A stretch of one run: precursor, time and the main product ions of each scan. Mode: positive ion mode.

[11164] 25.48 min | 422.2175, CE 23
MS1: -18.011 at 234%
x: [51.748, 58.438, 60.121, 72.285, 75.858, 76.562, 88.978, 236.469, 323.172, 341.867]
h: [0.62, 0.62, 0.62, 0.65, 0.75, 0.82, 1.00, 0.66, 0.65, 0.68]

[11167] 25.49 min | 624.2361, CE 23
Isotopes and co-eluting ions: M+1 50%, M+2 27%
x: [75.050, 113.928, 133.074, 150.839, 165.112, 228.970]
h: [0.53, 0.50, 0.54, 0.48, 0.53, 1.00]

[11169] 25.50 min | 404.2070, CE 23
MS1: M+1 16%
x: [75.909, 155.121, 213.063, 228.969, 261.901]
h: [0.13, 0.14, 0.14, 1.00, 0.13]

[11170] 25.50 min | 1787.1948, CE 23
x: [163.042, 165.939, 202.089, 228.962, 316.795, 333.632, 590.756, 707.416, 754.374]
h: [0.55, 0.59, 1.00, 0.69, 0.52, 0.54, 0.64, 0.57, 0.53]

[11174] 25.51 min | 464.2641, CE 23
x: [50.932, 82.022, 97.927, 150.081, 154.820, 228.961, 228.976]
h: [0.17, 0.15, 0.18, 0.15, 0.15, 1.00, 0.24]

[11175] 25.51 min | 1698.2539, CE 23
x: [162.608, 169.153, 202.089, 228.963, 228.976, 230.208, 231.231, 278.280, 316.462, 351.963, 558.222, 769.966]
h: [0.58, 0.58, 0.95, 1.00, 0.60, 0.59, 0.50, 0.50, 0.51, 0.54, 0.57, 0.52]

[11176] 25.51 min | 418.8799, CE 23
x: [153.049, 268.301, 310.897, 336.794, 371.367]
h: [1.00, 0.95, 0.93, 0.92, 0.98]

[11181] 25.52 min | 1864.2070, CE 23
x: [228.965, 292.533, 324.083, 624.490, 731.441, 1097.319, 1507.442]
h: [1.00, 0.10, 0.11, 0.10, 0.11, 0.13, 0.12]

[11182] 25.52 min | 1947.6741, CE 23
x: [160.520, 194.112, 202.066, 228.965, 254.650, 347.429, 474.178, 829.826, 991.996, 1214.214, 1579.108, 1747.607, 1770.717, 1940.211]
h: [0.65, 0.61, 0.88, 1.00, 0.62, 0.69, 0.63, 0.73, 0.64, 0.76, 0.72, 0.74, 0.72, 0.77]

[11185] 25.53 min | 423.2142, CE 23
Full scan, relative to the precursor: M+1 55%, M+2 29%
x: [97.981, 192.842, 312.748, 423.214]
h: [0.06, 0.05, 0.05, 1.00]

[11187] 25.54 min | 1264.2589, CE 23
x: [174.131, 174.877, 228.958, 228.970]
h: [0.38, 0.41, 0.42, 1.00]

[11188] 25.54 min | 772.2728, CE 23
x: [80.948, 88.760, 103.234, 109.511, 130.249, 142.218, 152.093, 222.709, 239.893, 299.406, 395.563]
h: [1.00, 0.52, 0.52, 0.55, 0.53, 0.58, 0.63, 0.66, 0.63, 0.59, 0.65]

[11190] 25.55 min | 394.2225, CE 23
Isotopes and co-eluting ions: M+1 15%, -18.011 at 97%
x: [207.837, 228.965, 278.106, 311.164, 349.108]
h: [0.48, 1.00, 0.59, 0.58, 0.52]

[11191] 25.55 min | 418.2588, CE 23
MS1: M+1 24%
x: [84.019, 154.999, 158.106, 193.118, 228.965, 230.935, 265.126, 267.951, 368.040]
h: [0.58, 0.71, 0.62, 0.66, 1.00, 0.59, 0.53, 0.56, 0.59]

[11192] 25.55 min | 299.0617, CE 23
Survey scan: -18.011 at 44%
x: [53.033, 110.896, 113.941, 116.101, 118.839, 225.128, 228.960, 253.285]
h: [0.31, 0.27, 0.30, 0.28, 0.33, 1.00, 0.52, 0.30]

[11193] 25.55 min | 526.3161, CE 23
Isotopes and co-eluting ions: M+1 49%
x: [88.978, 125.898, 218.215, 228.967, 294.168, 419.702]
h: [1.00, 0.89, 0.81, 0.97, 0.83, 0.77]

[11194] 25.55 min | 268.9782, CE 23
x: [55.025, 98.987, 102.110, 102.851, 105.068, 145.133, 172.840, 231.201]
h: [0.85, 0.74, 0.73, 0.69, 0.88, 1.00, 0.78, 0.74]

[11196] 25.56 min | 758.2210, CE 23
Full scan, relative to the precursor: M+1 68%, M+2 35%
x: [167.055, 221.085, 225.043, 239.095, 281.051, 295.103, 299.061, 341.018, 355.070, 359.028, 415.036, 429.088, 503.107, 758.217]
h: [0.10, 0.17, 0.12, 0.22, 0.32, 0.13, 1.00, 0.12, 0.41, 0.34, 0.44, 0.71, 0.51, 0.12]

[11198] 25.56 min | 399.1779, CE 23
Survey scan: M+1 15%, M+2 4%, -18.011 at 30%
x: [67.027, 75.056, 129.933, 228.967, 305.965, 399.178]
h: [0.02, 0.02, 0.03, 0.10, 0.02, 1.00]

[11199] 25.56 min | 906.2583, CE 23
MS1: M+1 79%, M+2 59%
x: [185.941, 213.944, 228.968, 299.062, 332.373, 355.070, 397.217, 429.089, 438.370, 488.411, 860.119]
h: [0.41, 0.42, 0.44, 0.49, 0.48, 1.00, 0.42, 0.56, 0.51, 0.48, 0.43]

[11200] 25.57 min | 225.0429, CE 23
x: [88.978, 130.120, 225.043]
h: [0.23, 0.21, 1.00]

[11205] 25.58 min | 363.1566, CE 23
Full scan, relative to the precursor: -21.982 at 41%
x: [330.815, 363.157]
h: [0.08, 1.00]

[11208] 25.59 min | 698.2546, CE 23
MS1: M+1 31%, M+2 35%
x: [155.067, 202.078, 228.959, 228.973, 237.785, 271.956, 421.148, 623.073]
h: [0.16, 1.00, 0.25, 0.26, 0.13, 0.14, 0.14, 0.13]

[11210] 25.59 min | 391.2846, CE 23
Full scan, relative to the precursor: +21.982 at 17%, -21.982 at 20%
x: [131.881, 145.987, 202.078, 228.968, 278.881]
h: [0.21, 0.24, 1.00, 0.41, 0.22]

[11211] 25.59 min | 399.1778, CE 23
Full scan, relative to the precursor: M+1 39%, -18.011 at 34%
x: [202.078, 216.817, 228.967, 247.223]
h: [1.00, 0.17, 0.41, 0.19]

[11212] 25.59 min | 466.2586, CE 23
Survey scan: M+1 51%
x: [88.978, 152.201, 202.078, 228.969, 340.710]
h: [0.21, 0.15, 1.00, 0.18, 0.15]

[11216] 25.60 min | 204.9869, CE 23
x: [82.099, 88.978, 156.802, 202.078, 204.987]
h: [0.11, 0.19, 0.09, 0.71, 1.00]

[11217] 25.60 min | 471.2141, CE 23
x: [77.038, 156.897, 197.245, 202.078, 228.959, 228.972, 403.351, 471.214]
h: [0.15, 0.12, 0.12, 0.75, 0.20, 0.23, 0.13, 1.00]

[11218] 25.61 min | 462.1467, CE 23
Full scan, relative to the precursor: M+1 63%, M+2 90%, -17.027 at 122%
x: [100.013, 100.930, 111.033, 202.078, 218.082, 270.800, 344.270, 346.325, 415.121]
h: [0.16, 0.16, 0.15, 1.00, 0.17, 0.14, 0.14, 0.16, 0.15]

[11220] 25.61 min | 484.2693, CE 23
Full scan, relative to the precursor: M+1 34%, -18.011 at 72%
x: [167.075, 182.835, 202.078]
h: [0.27, 0.24, 1.00]

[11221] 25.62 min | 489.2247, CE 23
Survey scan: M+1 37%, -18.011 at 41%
x: [67.903, 202.078, 203.083, 218.067, 228.966, 272.997, 342.179, 398.043, 400.986, 467.325, 480.905, 489.226]
h: [0.05, 0.36, 0.07, 0.05, 0.06, 0.06, 0.05, 0.05, 0.06, 0.05, 0.06, 1.00]

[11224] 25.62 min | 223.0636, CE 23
x: [61.977, 202.077, 223.063]
h: [0.21, 0.94, 1.00]

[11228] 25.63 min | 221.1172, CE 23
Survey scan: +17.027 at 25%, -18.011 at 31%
x: [62.936, 82.090, 90.977, 135.069, 181.998, 186.970, 221.117]
h: [0.04, 0.05, 0.15, 0.04, 0.04, 0.04, 1.00]

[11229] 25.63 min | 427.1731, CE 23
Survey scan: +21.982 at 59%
x: [202.920, 228.960, 228.975, 403.303, 427.172]
h: [0.17, 0.90, 0.41, 0.26, 1.00]

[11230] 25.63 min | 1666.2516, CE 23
x: [164.781, 188.239, 228.966, 271.285, 407.228, 624.762]
h: [0.81, 0.78, 1.00, 0.71, 0.78, 0.91]

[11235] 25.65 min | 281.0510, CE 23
x: [134.066, 206.209, 228.965, 235.058, 241.231, 281.052]
h: [0.33, 0.35, 0.99, 0.40, 0.34, 1.00]

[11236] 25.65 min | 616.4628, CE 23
x: [88.979, 137.138, 148.054, 424.052, 441.473, 581.609]
h: [1.00, 0.91, 0.85, 0.73, 0.81, 0.86]

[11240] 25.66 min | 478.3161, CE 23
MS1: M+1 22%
x: [58.889, 99.905, 165.852, 186.152, 228.957, 228.973, 385.846]
h: [0.22, 0.23, 0.27, 0.25, 0.85, 1.00, 0.22]

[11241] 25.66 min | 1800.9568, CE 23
x: [181.978, 197.627, 198.336, 206.565, 263.257, 670.241, 717.695, 1336.667, 1458.128, 1633.381]
h: [0.82, 0.85, 0.84, 0.82, 0.78, 0.83, 0.84, 1.00, 0.91, 0.94]

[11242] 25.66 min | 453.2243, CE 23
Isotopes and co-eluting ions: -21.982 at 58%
x: [79.972, 88.978, 107.041, 204.904, 210.175, 276.734, 453.225]
h: [0.16, 0.26, 0.17, 0.17, 0.16, 0.16, 1.00]

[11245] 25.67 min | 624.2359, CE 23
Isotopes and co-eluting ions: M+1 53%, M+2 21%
x: [138.988, 140.824, 182.908, 228.965, 248.735, 579.109, 604.835]
h: [0.62, 0.52, 0.45, 1.00, 0.43, 0.57, 0.55]

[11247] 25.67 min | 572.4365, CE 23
x: [228.970, 232.099, 287.721, 302.787]
h: [1.00, 0.77, 0.83, 0.76]

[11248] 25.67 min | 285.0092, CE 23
x: [53.909, 110.976]
h: [0.94, 1.00]

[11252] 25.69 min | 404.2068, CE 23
x: [71.966, 228.967, 231.932, 241.992, 247.753, 371.448, 396.787]
h: [0.49, 1.00, 0.51, 0.52, 0.45, 0.45, 0.47]

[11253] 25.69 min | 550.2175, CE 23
x: [88.978, 97.900, 99.051, 130.914, 140.174, 161.182, 196.156, 355.164]
h: [0.98, 0.81, 0.84, 0.90, 0.74, 1.00, 0.78, 0.84]

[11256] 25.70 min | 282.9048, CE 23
x: [226.049, 228.959]
h: [0.88, 1.00]

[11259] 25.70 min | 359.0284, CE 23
x: [78.100, 100.030, 108.024, 128.898, 171.869, 202.089, 228.970, 314.897]
h: [0.46, 0.57, 0.48, 0.59, 0.54, 1.00, 0.91, 0.60]

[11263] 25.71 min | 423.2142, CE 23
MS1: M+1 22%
x: [136.894, 149.959, 202.066, 228.970, 356.968, 364.213, 390.340, 402.933, 423.214]
h: [0.05, 0.06, 0.12, 0.07, 0.05, 0.06, 0.06, 0.07, 1.00]

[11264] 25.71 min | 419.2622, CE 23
x: [50.033, 136.011, 147.115, 228.963, 255.083, 310.818]
h: [0.33, 0.38, 0.36, 1.00, 0.37, 0.39]

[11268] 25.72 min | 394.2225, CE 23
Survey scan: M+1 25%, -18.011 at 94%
x: [52.042, 59.088, 164.100, 201.106, 202.066, 228.967, 381.054]
h: [0.57, 0.50, 0.53, 0.57, 0.98, 1.00, 0.66]

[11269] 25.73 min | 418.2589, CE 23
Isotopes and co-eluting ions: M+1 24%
x: [70.069, 87.898, 88.978, 109.147, 127.923, 157.851, 269.278, 300.075, 336.053]
h: [0.75, 0.82, 1.00, 0.87, 0.80, 0.82, 0.90, 0.73, 0.73]

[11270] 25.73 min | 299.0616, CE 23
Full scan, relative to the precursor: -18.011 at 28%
x: [58.058, 123.869, 225.127, 228.968, 299.063]
h: [0.35, 0.37, 0.44, 1.00, 0.45]

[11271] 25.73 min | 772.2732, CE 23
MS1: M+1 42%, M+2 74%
x: [80.948, 107.117, 228.965, 230.277, 280.291, 292.930, 479.330, 483.223]
h: [0.96, 0.51, 1.00, 0.54, 0.56, 0.45, 0.54, 0.52]

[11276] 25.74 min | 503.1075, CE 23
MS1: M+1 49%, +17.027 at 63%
x: [149.045, 167.056, 228.966, 242.966, 281.052, 299.062, 355.890, 398.055, 415.036]
h: [0.28, 0.15, 1.00, 0.13, 0.18, 0.43, 0.13, 0.13, 0.48]

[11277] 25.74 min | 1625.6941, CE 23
x: [248.662, 472.720, 602.291, 797.651, 929.413, 1027.914, 1164.256, 1509.571]
h: [0.77, 0.80, 0.90, 0.76, 1.00, 0.83, 0.96, 0.99]

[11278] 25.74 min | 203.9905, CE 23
x: [46.064, 107.026, 203.991]
h: [0.17, 0.16, 1.00]

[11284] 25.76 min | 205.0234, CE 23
x: [67.979, 88.978, 134.870, 205.023]
h: [0.09, 0.14, 0.09, 1.00]

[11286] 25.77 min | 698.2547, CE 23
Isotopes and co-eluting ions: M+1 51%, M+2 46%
x: [115.901, 138.083, 202.066, 205.101, 228.960, 239.094, 369.121, 667.033]
h: [0.52, 0.50, 0.84, 0.48, 1.00, 0.73, 0.64, 0.47]

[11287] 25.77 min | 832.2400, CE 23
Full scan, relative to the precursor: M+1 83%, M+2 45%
x: [129.110, 221.085, 228.967, 239.096, 281.052, 299.062, 317.102, 355.070, 415.037, 429.090, 629.733, 696.242, 810.204]
h: [0.08, 0.31, 0.15, 0.14, 0.20, 0.28, 0.10, 1.00, 0.23, 0.12, 0.10, 0.10, 0.11]

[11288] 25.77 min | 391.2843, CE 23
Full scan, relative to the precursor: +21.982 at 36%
x: [56.295, 68.272, 102.515, 220.538, 228.966]
h: [0.72, 0.68, 0.62, 0.68, 1.00]

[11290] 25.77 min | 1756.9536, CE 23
x: [194.022, 330.370, 385.892, 627.502, 946.898, 954.272, 1664.846]
h: [0.72, 0.84, 0.78, 0.77, 1.00, 0.84, 0.77]

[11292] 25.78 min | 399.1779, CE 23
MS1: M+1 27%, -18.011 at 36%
x: [89.014, 99.069, 101.916, 130.157, 203.071, 228.960, 244.902, 399.177]
h: [0.02, 0.02, 0.02, 0.02, 0.03, 0.03, 0.02, 1.00]

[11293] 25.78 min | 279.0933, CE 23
x: [68.908, 122.966, 228.972, 279.093]
h: [0.06, 0.06, 0.09, 1.00]

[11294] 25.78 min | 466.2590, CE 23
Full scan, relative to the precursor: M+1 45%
x: [65.991, 108.044, 214.023, 249.310, 277.771, 311.335, 419.950]
h: [1.00, 0.85, 0.85, 0.82, 0.79, 0.86, 0.82]

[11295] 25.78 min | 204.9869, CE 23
x: [88.978, 119.141, 178.013, 204.987]
h: [0.17, 0.13, 0.13, 1.00]

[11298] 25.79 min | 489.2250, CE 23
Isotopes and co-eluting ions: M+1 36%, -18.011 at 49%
x: [54.049, 98.923, 103.893, 204.189, 228.967, 251.213, 381.756, 472.555, 489.225]
h: [0.05, 0.05, 0.05, 0.05, 0.11, 0.05, 0.05, 0.05, 1.00]

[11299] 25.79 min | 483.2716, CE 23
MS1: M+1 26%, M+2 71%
x: [81.977, 176.040, 182.090, 228.970, 433.245]
h: [0.66, 0.62, 0.56, 1.00, 0.67]

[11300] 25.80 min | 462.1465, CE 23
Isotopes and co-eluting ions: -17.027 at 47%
x: [63.020, 66.959, 112.843, 124.874, 126.876, 228.959, 228.972, 330.718, 352.278, 370.946, 402.890, 414.160]
h: [0.75, 0.73, 0.83, 0.79, 0.83, 0.83, 1.00, 0.74, 0.72, 0.87, 0.77, 0.87]

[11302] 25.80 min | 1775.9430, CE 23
x: [214.726, 271.830, 282.468, 292.105, 294.201, 336.357, 897.353]
h: [0.88, 0.84, 0.75, 0.71, 0.87, 0.81, 1.00]

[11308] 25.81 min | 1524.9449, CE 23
x: [160.872, 193.964, 427.383, 432.289, 479.411]
h: [1.00, 0.92, 0.86, 0.90, 0.90]

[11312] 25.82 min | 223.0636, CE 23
x: [63.070, 80.063, 110.099, 116.013, 223.063]
h: [0.13, 0.14, 0.14, 0.13, 1.00]

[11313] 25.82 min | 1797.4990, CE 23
x: [202.089, 228.961, 316.025, 352.471, 412.936, 423.773, 729.982, 886.357, 904.291, 1050.372, 1127.609, 1170.967, 1330.503]
h: [0.40, 1.00, 0.18, 0.22, 0.21, 0.20, 0.21, 0.21, 0.21, 0.21, 0.22, 0.23, 0.21]

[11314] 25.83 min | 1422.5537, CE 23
x: [247.204, 369.047, 477.452, 650.598, 710.481, 1022.853]
h: [0.81, 0.82, 0.84, 0.86, 0.88, 1.00]

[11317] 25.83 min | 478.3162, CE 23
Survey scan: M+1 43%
x: [228.967, 293.107, 371.753, 403.896]
h: [1.00, 0.98, 0.72, 0.78]

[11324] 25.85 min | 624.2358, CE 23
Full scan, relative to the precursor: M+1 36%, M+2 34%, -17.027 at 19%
x: [120.899, 170.988, 174.971, 199.126, 202.078, 228.966, 341.817, 459.355, 542.469, 601.731, 616.789]
h: [0.13, 0.12, 0.12, 0.11, 0.53, 1.00, 0.11, 0.11, 0.12, 0.12, 0.12]

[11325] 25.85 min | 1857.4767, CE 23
x: [186.482, 202.078, 228.957, 228.974, 253.255, 287.342, 298.574, 307.125, 467.690, 599.195, 600.705, 921.810]
h: [0.19, 1.00, 0.69, 0.87, 0.18, 0.17, 0.18, 0.20, 0.20, 0.19, 0.21, 0.19]

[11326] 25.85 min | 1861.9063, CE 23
x: [191.488, 202.077, 221.132, 243.100, 372.888, 615.347, 782.560, 958.227, 1609.046]
h: [0.19, 1.00, 0.17, 0.18, 0.21, 0.19, 0.19, 0.18, 0.20]

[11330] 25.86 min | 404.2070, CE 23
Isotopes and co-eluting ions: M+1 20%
x: [70.922, 202.078, 228.968, 297.259]
h: [0.17, 1.00, 0.31, 0.17]

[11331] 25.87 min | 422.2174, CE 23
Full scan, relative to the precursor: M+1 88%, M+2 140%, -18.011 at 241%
x: [87.076, 156.008, 202.078, 203.082, 251.231, 306.728, 335.956, 340.415]
h: [0.16, 0.15, 1.00, 0.22, 0.20, 0.20, 0.18, 0.16]

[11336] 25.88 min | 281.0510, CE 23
x: [53.965, 80.892, 145.860, 202.078, 228.966, 264.235, 281.051]
h: [0.16, 0.15, 0.16, 1.00, 0.32, 0.18, 0.58]

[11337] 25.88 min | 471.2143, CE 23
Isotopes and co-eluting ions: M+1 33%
x: [69.079, 101.113, 142.145, 202.078, 218.756, 219.096, 228.969, 304.821, 471.214]
h: [0.12, 0.13, 0.13, 0.58, 0.12, 0.12, 0.15, 0.12, 1.00]

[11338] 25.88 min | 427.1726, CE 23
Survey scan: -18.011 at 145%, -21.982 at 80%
x: [197.085, 202.078, 228.964, 257.889, 295.354, 300.969, 342.121, 427.172]
h: [0.18, 1.00, 0.23, 0.20, 0.21, 0.17, 0.19, 0.95]

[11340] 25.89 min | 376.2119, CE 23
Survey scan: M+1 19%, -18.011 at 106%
x: [65.905, 68.881, 88.978, 228.967, 351.136]
h: [0.49, 0.48, 0.62, 1.00, 0.46]

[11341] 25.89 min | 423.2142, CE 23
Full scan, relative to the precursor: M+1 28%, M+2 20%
x: [88.978, 106.059, 115.007, 136.995, 163.018, 276.996, 423.215]
h: [0.08, 0.06, 0.05, 0.06, 0.06, 0.06, 1.00]

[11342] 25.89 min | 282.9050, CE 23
x: [123.123, 202.066, 228.966]
h: [0.44, 1.00, 0.95]

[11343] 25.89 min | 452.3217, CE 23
x: [53.916, 228.961, 290.264, 335.979]
h: [0.66, 1.00, 0.74, 0.65]

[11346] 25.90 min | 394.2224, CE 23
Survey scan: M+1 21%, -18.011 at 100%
x: [67.365, 71.524, 83.798, 84.203, 116.248, 119.102, 228.964, 237.436, 362.439]
h: [0.48, 0.46, 0.58, 0.50, 0.54, 0.54, 1.00, 0.50, 0.50]

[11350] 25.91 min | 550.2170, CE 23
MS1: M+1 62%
x: [94.881, 134.889, 228.958, 418.713]
h: [0.96, 0.91, 0.92, 1.00]

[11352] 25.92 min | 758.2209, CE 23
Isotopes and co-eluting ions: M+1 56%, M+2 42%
x: [80.948, 88.978, 149.045, 221.085, 228.968, 239.095, 281.051, 299.062, 341.019, 355.070, 359.028, 415.037, 429.088, 503.107]
h: [0.07, 0.08, 0.14, 0.19, 0.07, 0.25, 0.38, 1.00, 0.18, 0.52, 0.41, 0.50, 0.68, 0.68]

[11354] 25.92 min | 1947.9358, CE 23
x: [228.969, 279.168, 744.901, 1172.710]
h: [1.00, 0.34, 0.36, 0.44]

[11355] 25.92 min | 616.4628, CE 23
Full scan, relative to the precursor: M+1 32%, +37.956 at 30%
x: [89.060, 132.047, 232.256, 376.975]
h: [0.81, 0.89, 0.85, 1.00]

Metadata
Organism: Homo sapiens
Instrument: Thermo Orbitrap Exploris 240
Sample: material: cultured fibroblast cells; time: 48 hours post infection; treatment: HCMV infection (TB40/E-GFP); strain: HFF-hTERT fibroblasts; chromatography: Reversed phase; Phenomenex Kinetex C18 (100 x 2.1mm,2.6um)
Project: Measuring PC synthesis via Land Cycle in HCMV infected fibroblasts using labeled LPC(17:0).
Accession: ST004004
